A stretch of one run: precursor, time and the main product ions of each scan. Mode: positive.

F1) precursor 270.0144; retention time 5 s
**Major, over 25%** 267.997; 255.960; 224.214; 172.881; 93.054; 91.057; 85.995; 75.044; 73.047; 55.077

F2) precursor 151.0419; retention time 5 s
**Major, over 25%** 151.042; 109.102; 95.086; 93.055; 91.058; 81.070; 75.044; 73.048
**Minor, up to 25%** 123.081; 109.065; 105.071; 95.034; 93.037; 89.926; 67.055

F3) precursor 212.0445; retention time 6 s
**Major, over 25%** 212.046; 210.032; 138.013

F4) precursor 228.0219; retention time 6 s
**Major, over 25%** 158.816; 82.884; 59.899

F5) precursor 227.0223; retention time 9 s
**Major, over 25%** 219.962; 219.942; 137.060; 55.033

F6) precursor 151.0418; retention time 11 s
**Major, over 25%** 151.042; 109.102; 95.086; 93.055; 91.058; 77.023
**Minor, up to 25%** 109.065; 102.899; 95.034; 93.037; 81.071; 75.044; 75.027; 73.047

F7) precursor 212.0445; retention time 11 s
**Major, over 25%** 212.048; 197.829; 93.992; 88.001; 80.071

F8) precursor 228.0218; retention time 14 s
**Major, over 25%** 224.234; 144.051

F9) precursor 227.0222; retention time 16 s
**Major, over 25%** 221.514; 179.237; 102.456; 76.735; 75.355; 69.070; 67.367; 53.248

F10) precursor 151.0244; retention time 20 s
**Major, over 25%** 151.024; 128.020; 117.966; 109.065; 107.086; 95.086; 95.049; 81.070
**Minor, up to 25%** 133.065; 120.933; 84.051

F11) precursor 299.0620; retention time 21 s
**Major, over 25%** 299.062
**Minor, up to 25%** 285.026; 283.030; 217.962; 217.938

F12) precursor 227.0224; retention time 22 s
**Major, over 25%** 227.021
**Minor, up to 25%** 86.097; 69.071

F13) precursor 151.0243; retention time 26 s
**Major, over 25%** 151.024; 123.081; 109.102; 109.065; 105.070; 95.086; 81.070; 67.055
**Minor, up to 25%** 117.966; 107.085; 73.047

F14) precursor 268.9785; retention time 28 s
**Major, over 25%** 268.978
**Minor, up to 25%** 267.000; 255.593; 223.508; 86.524; 53.315; 51.476

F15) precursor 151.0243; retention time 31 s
**Major, over 25%** 151.024; 95.086; 81.070
**Minor, up to 25%** 117.966; 116.966; 109.101; 109.065; 107.086; 105.070; 95.050; 64.010

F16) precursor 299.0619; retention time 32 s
**Major, over 25%** 299.062
**Minor, up to 25%** 285.028; 283.030; 268.998

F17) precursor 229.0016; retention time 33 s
**Major, over 25%** 229.001
**Minor, up to 25%** 220.960; 190.985; 114.872

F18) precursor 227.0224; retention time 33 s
**Major, over 25%** 227.022
**Minor, up to 25%** 224.220; 216.890; 210.991; 203.939; 154.090; 100.919; 86.097; 69.071; 55.009

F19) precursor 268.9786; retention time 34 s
**Major, over 25%** 268.978
**Minor, up to 25%** 88.073; 72.899

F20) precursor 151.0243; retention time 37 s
**Major, over 25%** 151.024; 117.967; 109.065; 107.085; 105.070; 95.086; 81.070
**Minor, up to 25%** 123.080; 109.101; 95.049; 67.055

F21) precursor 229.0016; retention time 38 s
**Major, over 25%** 229.001
**Minor, up to 25%** 190.985; 186.954; 125.899

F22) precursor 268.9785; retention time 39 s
**Major, over 25%** 268.978
**Minor, up to 25%** 267.001; 235.749; 220.195

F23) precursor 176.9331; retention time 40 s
**Major, over 25%** 176.933; 171.997; 159.117; 149.096; 149.024; 131.086; 130.982; 128.951; 117.071; 59.050

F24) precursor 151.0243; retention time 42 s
**Major, over 25%** 151.025; 117.966
**Minor, up to 25%** 131.953; 123.081; 107.086; 105.070; 104.061; 95.086; 95.050

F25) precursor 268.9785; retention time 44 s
**Major, over 25%** 268.978
**Minor, up to 25%** 224.225; 176.022; 124.426; 91.561; 91.554; 56.736; 52.153

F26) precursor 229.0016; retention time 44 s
**Major, over 25%** 229.001
**Minor, up to 25%** 181.996

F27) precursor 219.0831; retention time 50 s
**Major, over 25%** 219.083; 177.061; 159.051
**Minor, up to 25%** 203.143; 202.056; 86.994; 84.081; 62.982

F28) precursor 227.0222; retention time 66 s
**Major, over 25%** 109.029; 86.097; 85.029

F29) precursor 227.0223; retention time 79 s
**Major, over 25%** 223.017; 210.992; 149.039; 70.066; 69.071

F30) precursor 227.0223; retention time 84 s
**Major, over 25%** 227.018
**Minor, up to 25%** 210.991; 195.070; 143.836; 86.097; 84.081

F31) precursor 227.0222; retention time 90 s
**Major, over 25%** 227.022
**Minor, up to 25%** 214.095; 210.991; 192.981; 105.904; 86.097; 69.070

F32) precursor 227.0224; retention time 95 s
**Major, over 25%** 220.984; 210.992; 203.938; 86.097

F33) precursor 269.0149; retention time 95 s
**Major, over 25%** 266.999; 254.962; 224.265

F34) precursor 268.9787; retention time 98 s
**Major, over 25%** 268.978
**Minor, up to 25%** 266.996; 254.859; 223.236; 130.908

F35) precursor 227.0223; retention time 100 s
**Major, over 25%** 216.889; 210.989; 100.887; 86.097

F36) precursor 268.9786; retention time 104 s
**Major, over 25%** 268.978
**Minor, up to 25%** 224.261; 157.914; 126.148; 99.070

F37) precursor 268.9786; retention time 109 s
**Major, over 25%** 268.978
**Minor, up to 25%** 266.998; 254.962; 232.168; 219.079

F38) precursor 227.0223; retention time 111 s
**Major, over 25%** 227.019
**Minor, up to 25%** 208.847; 194.963; 86.097; 69.071

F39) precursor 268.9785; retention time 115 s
**Major, over 25%** 268.978
**Minor, up to 25%** 267.001; 183.356; 110.354; 110.302; 80.063; 61.713

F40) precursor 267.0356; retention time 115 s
**Major, over 25%** 224.253; 88.841; 79.748

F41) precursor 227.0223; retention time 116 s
**Major, over 25%** 227.019
**Minor, up to 25%** 216.245; 210.991; 91.124; 86.097; 83.086

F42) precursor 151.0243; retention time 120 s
**Major, over 25%** 151.025; 123.080; 117.966; 95.086; 91.058; 73.047
**Minor, up to 25%** 133.102; 110.918; 76.016; 51.972

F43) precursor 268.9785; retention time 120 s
**Major, over 25%** 268.978
**Minor, up to 25%** 220.419; 211.512; 207.559; 104.224; 100.642; 69.328; 61.663

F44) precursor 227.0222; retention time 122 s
**Major, over 25%** 210.991; 101.938; 86.097; 57.071

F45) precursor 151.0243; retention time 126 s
**Major, over 25%** 151.024; 117.966; 109.065; 91.057; 73.047
**Minor, up to 25%** 140.982; 95.086; 84.905

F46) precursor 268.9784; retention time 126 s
**Major, over 25%** 268.978
**Minor, up to 25%** 266.999; 256.267; 254.963; 224.248

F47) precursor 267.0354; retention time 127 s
**Major, over 25%** 254.964; 185.683; 171.688; 149.399; 82.330; 65.296

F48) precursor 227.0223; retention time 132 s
**Major, over 25%** 227.019
**Minor, up to 25%** 210.989; 203.938; 201.988; 138.069; 86.097

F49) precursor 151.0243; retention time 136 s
**Major, over 25%** 151.025; 95.086; 91.058; 81.070; 73.048
**Minor, up to 25%** 93.036; 70.008; 67.055

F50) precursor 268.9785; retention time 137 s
**Major, over 25%** 268.978
**Minor, up to 25%** 266.999; 203.209; 128.981

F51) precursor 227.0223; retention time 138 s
**Major, over 25%** 227.018
**Minor, up to 25%** 224.248; 183.118; 86.097; 69.070

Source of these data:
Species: Fischerella muscicola PCC 7414
Acquired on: Q Exactive HF
Preparation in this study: Shaking flask cultures centrifuged; supernatant extracted by SPE, cell pellet extracted with 80% methanol; Q Exactive HF non-targeted LC-MS/MS.
This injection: setting: shaking flask culture; material: cell pellet; extract: 80% methanol
Project: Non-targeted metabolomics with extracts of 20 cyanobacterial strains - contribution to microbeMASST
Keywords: Cyanobacteria, Non-targeted metabolomics
Repository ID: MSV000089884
